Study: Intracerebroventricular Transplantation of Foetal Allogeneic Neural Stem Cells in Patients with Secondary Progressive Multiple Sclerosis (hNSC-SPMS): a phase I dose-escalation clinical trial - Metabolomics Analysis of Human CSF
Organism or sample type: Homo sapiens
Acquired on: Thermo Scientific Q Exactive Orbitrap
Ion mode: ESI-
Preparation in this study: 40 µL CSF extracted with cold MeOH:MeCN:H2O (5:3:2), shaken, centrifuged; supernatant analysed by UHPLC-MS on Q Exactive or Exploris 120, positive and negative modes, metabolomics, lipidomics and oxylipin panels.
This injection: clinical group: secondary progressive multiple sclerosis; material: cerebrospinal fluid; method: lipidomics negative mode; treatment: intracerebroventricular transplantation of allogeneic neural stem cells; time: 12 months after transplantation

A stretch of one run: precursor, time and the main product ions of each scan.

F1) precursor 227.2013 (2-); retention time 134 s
'51.962' '55';
'57.217' '56';
'70.835' '57';
'75.042' '61';
'77.875' '53';
'84.181' '69';
'87.282' '68';
'90.882' '52';
'106.788' '62';
'114.335' '69';
'151.005' '164';
'167.037' '83';
'208.976' '175';
'210.973' '117';
'227.202' '1000';
'245.033' '72'

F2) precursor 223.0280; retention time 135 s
'74.989' '57';
'93.000' '22';
'149.009' '37';
'206.996' '24';
'215.208' '5';
'223.028' '1000'

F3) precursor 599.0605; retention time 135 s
'53.970' '65';
'57.399' '70';
'83.402' '83';
'108.206' '71';
'217.267' '73';
'418.962' '1000'

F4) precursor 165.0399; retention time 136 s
'74.989' '73';
'91.021' '41';
'93.000' '47';
'149.009' '1000';
'150.008' '15';
'165.040' '148'

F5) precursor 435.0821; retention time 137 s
'59.012' '109';
'208.976' '177';
'226.985' '33';
'266.963' '55';
'282.995' '378';
'299.027' '1000';
'299.060' '61';
'301.006' '65';
'317.040' '32';
'373.045' '61';
'389.078' '123'

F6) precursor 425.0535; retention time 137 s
'88.983' '677';
'123.055' '685';
'299.028' '1000';
'411.153' '778'

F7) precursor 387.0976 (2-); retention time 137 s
'54.304' '97';
'59.558' '92';
'68.707' '94';
'69.663' '94';
'78.359' '101';
'89.286' '116';
'101.909' '113';
'122.492' '125';
'125.828' '143';
'149.009' '435';
'158.468' '110';
'164.944' '115';
'165.040' '287';
'168.641' '124';
'264.444' '121';
'264.985' '147';
'297.048' '1000';
'299.027' '245';
'371.066' '132';
'400.866' '119'

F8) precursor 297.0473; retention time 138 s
'74.990' '34';
'111.092' '30';
'149.009' '534';
'154.030' '31';
'155.133' '36';
'180.787' '31';
'190.994' '34';
'223.028' '48';
'231.829' '33';
'244.175' '30';
'264.984' '319';
'281.016' '208';
'297.048' '1000'

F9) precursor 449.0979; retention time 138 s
'73.085' '49';
'95.942' '50';
'158.040' '56';
'169.842' '57';
'181.921' '59';
'208.976' '228';
'225.007' '183';
'227.004' '183';
'268.943' '240';
'282.996' '395';
'299.027' '1000';
'329.006' '50';
'342.961' '170';
'345.916' '65';
'358.995' '178';
'373.046' '68'

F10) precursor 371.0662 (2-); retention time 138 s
'54.193' '56';
'55.166' '53';
'57.912' '70';
'64.265' '56';
'65.572' '68';
'82.043' '62';
'87.738' '67';
'89.041' '334';
'90.502' '73';
'96.189' '63';
'117.384' '72';
'139.881' '74';
'149.009' '290';
'178.542' '69';
'183.868' '76';
'209.427' '69';
'223.028' '1000';
'225.064' '79';
'259.661' '68'

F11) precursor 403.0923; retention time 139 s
'80.113' '45';
'89.041' '115';
'149.009' '58';
'176.214' '44';
'201.840' '43';
'264.984' '305';
'281.017' '133';
'297.011' '57';
'299.027' '144';
'301.003' '48';
'313.043' '1000';
'361.129' '47'

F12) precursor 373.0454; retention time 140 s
'59.012' '27';
'74.989' '111';
'89.041' '141';
'91.021' '1000';
'93.000' '102';
'111.887' '20';
'149.009' '29';
'223.028' '36';
'225.007' '165';
'225.027' '34';
'266.145' '24';
'266.964' '91';
'282.995' '766';
'357.014' '539';
'358.993' '232';
'373.045' '344'

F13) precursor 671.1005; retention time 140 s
'60.891' '28';
'69.921' '32';
'88.928' '40';
'197.110' '37';
'290.283' '38';
'491.000' '1000'

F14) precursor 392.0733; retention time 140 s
'110.073' '26';
'208.976' '111';
'209.976' '169';
'210.973' '201';
'211.973' '144';
'267.964' '38';
'268.962' '50';
'269.962' '83';
'282.996' '50';
'283.995' '227';
'284.993' '329';
'285.994' '578';
'299.028' '36';
'300.027' '320';
'301.025' '410';
'302.025' '1000';
'303.005' '56';
'304.005' '93';
'346.821' '24';
'367.084' '22';
'376.046' '73';
'392.075' '37'

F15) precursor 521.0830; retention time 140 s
'64.090' '119';
'89.041' '495';
'170.067' '125';
'180.913' '137';
'282.995' '339';
'317.868' '155';
'340.983' '1000';
'371.066' '187';
'398.969' '195';
'399.090' '136';
'415.003' '217';
'431.033' '401';
'521.081' '709'

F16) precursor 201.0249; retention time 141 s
'59.012' '1000';
'157.035' '49';
'159.014' '68';
'201.025' '113'

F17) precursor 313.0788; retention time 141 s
'74.989' '119';
'89.041' '48';
'91.021' '1000';
'93.000' '132';
'101.033' '16';
'149.009' '29';
'162.891' '12';
'171.814' '16';
'223.028' '540';
'257.316' '15';
'297.045' '71'

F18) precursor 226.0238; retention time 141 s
'74.989' '35';
'93.000' '34';
'104.935' '22';
'149.009' '43';
'149.040' '23';
'150.009' '80';
'166.040' '38';
'209.976' '55';
'209.994' '33';
'221.105' '26';
'226.026' '1000'

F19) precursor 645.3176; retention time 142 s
'54.988' '71';
'129.827' '81';
'182.059' '94';
'255.233' '152';
'282.996' '260';
'299.027' '1000';
'332.355' '92';
'346.896' '106';
'389.073' '172';
'521.195' '93';
'564.732' '94';
'641.890' '120'

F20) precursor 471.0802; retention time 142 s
'78.978' '129';
'145.094' '116';
'282.996' '353';
'299.026' '1000';
'411.049' '153'

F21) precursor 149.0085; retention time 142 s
'59.966' '7';
'74.989' '67';
'93.000' '52';
'149.009' '1000'

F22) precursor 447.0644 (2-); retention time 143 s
'51.251' '47';
'59.953' '47';
'69.673' '41';
'89.042' '72';
'108.460' '53';
'121.286' '52';
'121.634' '53';
'134.715' '43';
'136.046' '50';
'153.700' '51';
'161.387' '50';
'208.977' '141';
'215.784' '47';
'223.028' '360';
'225.008' '1000';
'233.688' '54';
'357.013' '106'

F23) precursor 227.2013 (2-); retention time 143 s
'55.097' '45';
'83.904' '47';
'91.333' '44';
'140.803' '41';
'153.555' '51';
'162.900' '63';
'208.977' '69';
'210.973' '55';
'227.202' '1000'

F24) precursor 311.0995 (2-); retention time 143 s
'50.800' '46';
'53.125' '58';
'53.327' '56';
'61.591' '50';
'66.853' '62';
'89.041' '899';
'94.678' '55';
'97.980' '74';
'149.008' '121';
'221.049' '266';
'222.852' '65';
'277.183' '65';
'279.037' '234';
'290.974' '65';
'311.099' '1000'

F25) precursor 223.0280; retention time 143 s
'74.989' '47';
'93.000' '18';
'149.008' '36';
'206.997' '23';
'223.028' '1000'

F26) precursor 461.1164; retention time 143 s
'50.903' '18';
'76.905' '25';
'89.041' '734';
'121.092' '23';
'162.823' '23';
'172.927' '28';
'176.837' '25';
'196.988' '29';
'264.984' '42';
'281.016' '245';
'282.996' '57';
'291.174' '29';
'339.003' '100';
'355.035' '68';
'371.066' '1000';
'371.213' '30';
'445.084' '108'

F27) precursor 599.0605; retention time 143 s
'61.034' '37';
'66.095' '39';
'93.015' '35';
'159.005' '37';
'255.026' '43';
'256.321' '38';
'398.827' '40';
'418.960' '1000';
'491.000' '107'

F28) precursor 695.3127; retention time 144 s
'56.892' '120';
'59.012' '1000';
'131.974' '158';
'220.931' '145';
'634.682' '147';
'695.307' '308'

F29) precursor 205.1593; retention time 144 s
'70.311' '18';
'73.496' '23';
'77.694' '22';
'89.652' '19';
'132.671' '26';
'205.159' '1000'

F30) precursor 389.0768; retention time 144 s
'59.012' '20';
'89.041' '17';
'149.008' '18';
'150.988' '13';
'208.976' '277';
'266.964' '80';
'281.016' '15';
'282.995' '552';
'299.027' '1000';
'301.006' '75';
'317.037' '17';
'373.043' '47'

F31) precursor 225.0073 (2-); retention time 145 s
'74.989' '1000';
'76.986' '366';
'93.000' '648';
'94.997' '262';
'149.009' '616';
'151.005' '553';
'165.040' '145';
'208.975' '463';
'208.994' '606';
'243.036' '458'

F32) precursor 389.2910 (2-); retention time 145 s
'59.012' '23';
'89.041' '16';
'149.008' '17';
'208.976' '355';
'264.985' '12';
'266.964' '114';
'281.016' '21';
'282.995' '680';
'283.996' '27';
'299.027' '1000';
'300.027' '47';
'301.006' '91';
'317.036' '17';
'357.015' '18';
'373.044' '49'

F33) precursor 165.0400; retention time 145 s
'74.989' '71';
'91.021' '40';
'93.000' '53';
'149.009' '1000';
'150.008' '17';
'165.040' '157'

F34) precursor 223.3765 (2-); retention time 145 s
'74.989' '1000';
'93.000' '387';
'149.009' '587';
'206.996' '476';
'241.039' '161'

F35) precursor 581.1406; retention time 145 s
'58.087' '115';
'91.021' '888';
'107.889' '135';
'111.949' '152';
'164.132' '142';
'165.040' '214';
'223.029' '1000';
'303.738' '178';
'491.007' '140';
'504.959' '181';
'551.992' '142'

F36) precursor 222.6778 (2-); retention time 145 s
'74.989' '1000';
'93.000' '420';
'149.009' '627';
'206.997' '463';
'241.039' '275'

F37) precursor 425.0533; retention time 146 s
'65.071' '822';
'151.076' '898';
'196.812' '1000';
'377.292' '905'

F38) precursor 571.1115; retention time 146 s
'71.030' '735';
'74.970' '776';
'449.917' '771';
'466.052' '1000'

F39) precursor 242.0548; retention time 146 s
'74.989' '12';
'91.021' '44';
'92.020' '26';
'93.018' '37';
'94.996' '11';
'224.028' '171';
'225.025' '77';
'226.026' '1000'

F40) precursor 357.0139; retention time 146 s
'52.001' '105';
'149.008' '248';
'166.193' '114';
'196.172' '124';
'240.828' '144';
'281.018' '128';
'282.996' '148';
'297.048' '432';
'357.015' '1000'

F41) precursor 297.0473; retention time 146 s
'53.996' '10';
'74.989' '15';
'93.000' '28';
'149.009' '607';
'218.773' '15';
'223.028' '27';
'264.985' '405';
'281.016' '257';
'282.997' '47';
'297.047' '1000'

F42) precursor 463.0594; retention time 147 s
'63.999' '87';
'89.041' '1000';
'215.196' '96';
'282.959' '304';
'371.064' '119';
'373.009' '406';
'373.064' '882';
'447.086' '219';
'463.058' '519'

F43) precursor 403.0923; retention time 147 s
'64.096' '14';
'89.041' '155';
'165.004' '24';
'178.191' '16';
'208.977' '22';
'222.993' '34';
'256.164' '17';
'264.985' '396';
'267.000' '50';
'280.984' '27';
'281.016' '147';
'282.996' '94';
'297.012' '63';
'299.027' '138';
'301.007' '31';
'306.862' '18';
'313.043' '1000';
'339.005' '22';
'371.066' '36';
'387.062' '94';
'403.094' '39'

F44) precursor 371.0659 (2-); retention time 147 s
'52.316' '47';
'56.332' '45';
'56.450' '47';
'84.428' '54';
'89.041' '545';
'118.460' '56';
'149.009' '360';
'166.047' '56';
'221.796' '57';
'223.028' '1000';
'234.153' '62';
'245.348' '61';
'273.445' '62';
'371.066' '70'

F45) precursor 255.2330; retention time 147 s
'112.111' '6';
'255.233' '1000'

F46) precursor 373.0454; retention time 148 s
'89.042' '145';
'91.021' '196';
'93.000' '21';
'149.008' '27';
'208.978' '19';
'223.028' '20';
'224.031' '19';
'225.007' '34';
'225.027' '29';
'237.808' '20';
'266.964' '68';
'282.995' '1000';
'284.976' '21';
'357.014' '320';
'358.993' '42';
'373.045' '474'

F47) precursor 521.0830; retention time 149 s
'89.041' '805';
'195.249' '341';
'282.994' '412';
'340.984' '1000';
'415.001' '333';
'431.034' '783';
'458.493' '344';
'516.901' '376';
'521.085' '773'

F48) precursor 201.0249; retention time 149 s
'59.012' '1000';
'157.035' '57';
'159.013' '53';
'201.025' '105'

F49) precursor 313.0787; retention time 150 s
'59.966' '13';
'74.989' '114';
'91.021' '1000';
'93.000' '129';
'223.028' '26';
'297.047' '20'

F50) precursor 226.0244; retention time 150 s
'59.012' '7';
'74.989' '27';
'75.989' '18';
'76.986' '10';
'93.000' '27';
'94.000' '12';
'94.996' '10';
'149.008' '8';
'150.009' '14';
'151.005' '12';
'209.975' '27';
'209.994' '13';
'216.940' '7';
'226.026' '1000'

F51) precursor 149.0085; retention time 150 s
'59.966' '6';
'65.013' '6';
'74.989' '70';
'93.000' '68';
'105.045' '6';
'117.845' '6';
'149.009' '1000'

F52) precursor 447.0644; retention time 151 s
'84.902' '27';
'89.041' '96';
'91.021' '41';
'99.119' '27';
'137.990' '28';
'165.040' '36';
'208.976' '119';
'223.028' '400';
'225.007' '1000';
'243.018' '78';
'266.965' '83';
'357.015' '213';
'447.065' '50'

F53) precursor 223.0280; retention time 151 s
'59.966' '6';
'74.989' '60';
'93.000' '22';
'149.009' '38';
'206.996' '28';
'223.028' '1000'

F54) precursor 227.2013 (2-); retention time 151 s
'54.652' '32';
'63.190' '38';
'72.905' '35';
'75.609' '39';
'78.273' '36';
'86.594' '34';
'120.045' '35';
'137.781' '36';
'170.023' '36';
'210.971' '52';
'227.202' '1000';
'245.035' '40'

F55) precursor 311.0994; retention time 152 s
'63.071' '152';
'76.064' '128';
'89.042' '816';
'188.163' '152';
'221.049' '191';
'274.714' '152';
'279.036' '341';
'311.101' '1000'

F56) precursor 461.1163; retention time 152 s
'89.041' '846';
'149.009' '14';
'223.028' '28';
'264.985' '40';
'281.016' '280';
'282.995' '70';
'299.027' '15';
'339.004' '185';
'355.035' '69';
'357.014' '30';
'371.066' '1000';
'373.047' '12';
'375.026' '12';
'445.085' '97';
'461.116' '39'

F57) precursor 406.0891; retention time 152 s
'71.049' '358';
'112.064' '339';
'140.174' '357';
'216.848' '405';
'254.744' '348';
'255.954' '387';
'315.041' '695';
'316.041' '1000'

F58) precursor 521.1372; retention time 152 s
'59.012' '414';
'89.041' '818';
'149.008' '30';
'208.977' '37';
'281.016' '220';
'282.995' '199';
'299.027' '246';
'301.007' '26';
'339.004' '126';
'340.983' '414';
'341.023' '30';
'342.962' '28';
'355.035' '56';
'357.013' '28';
'371.066' '1000';
'398.969' '55';
'415.001' '93';
'431.033' '199';
'445.085' '123';
'449.044' '35';
'461.118' '144';
'505.056' '34'

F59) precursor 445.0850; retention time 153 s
'50.058' '10';
'73.010' '16';
'89.041' '1000';
'264.985' '34';
'266.967' '15';
'282.995' '139';
'339.004' '109';
'355.035' '396';
'357.014' '74';
'413.022' '18';
'445.085' '478'

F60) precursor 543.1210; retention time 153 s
'63.056' '68';
'89.041' '630';
'279.039' '99';
'281.015' '135';
'321.050' '105';
'339.004' '117';
'355.036' '178';
'371.066' '1000';
'397.268' '71';
'445.081' '122';
'461.116' '128';
'504.592' '97'

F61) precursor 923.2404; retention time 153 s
'89.041' '421';
'208.977' '16';
'223.028' '13';
'264.985' '12';
'281.016' '177';
'282.995' '61';
'299.027' '123';
'339.004' '91';
'355.036' '52';
'357.013' '17';
'371.066' '1000';
'373.046' '20';
'375.025' '15';
'389.078' '23';
'445.085' '115';
'461.116' '356';
'593.125' '16'

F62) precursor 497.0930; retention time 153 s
'96.097' '742';
'112.101' '891';
'299.817' '984';
'371.065' '1000'

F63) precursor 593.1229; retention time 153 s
'89.041' '1000';
'112.072' '53';
'340.984' '292';
'384.460' '55';
'413.022' '84';
'415.001' '113';
'422.181' '55';
'431.032' '89';
'593.123' '408'
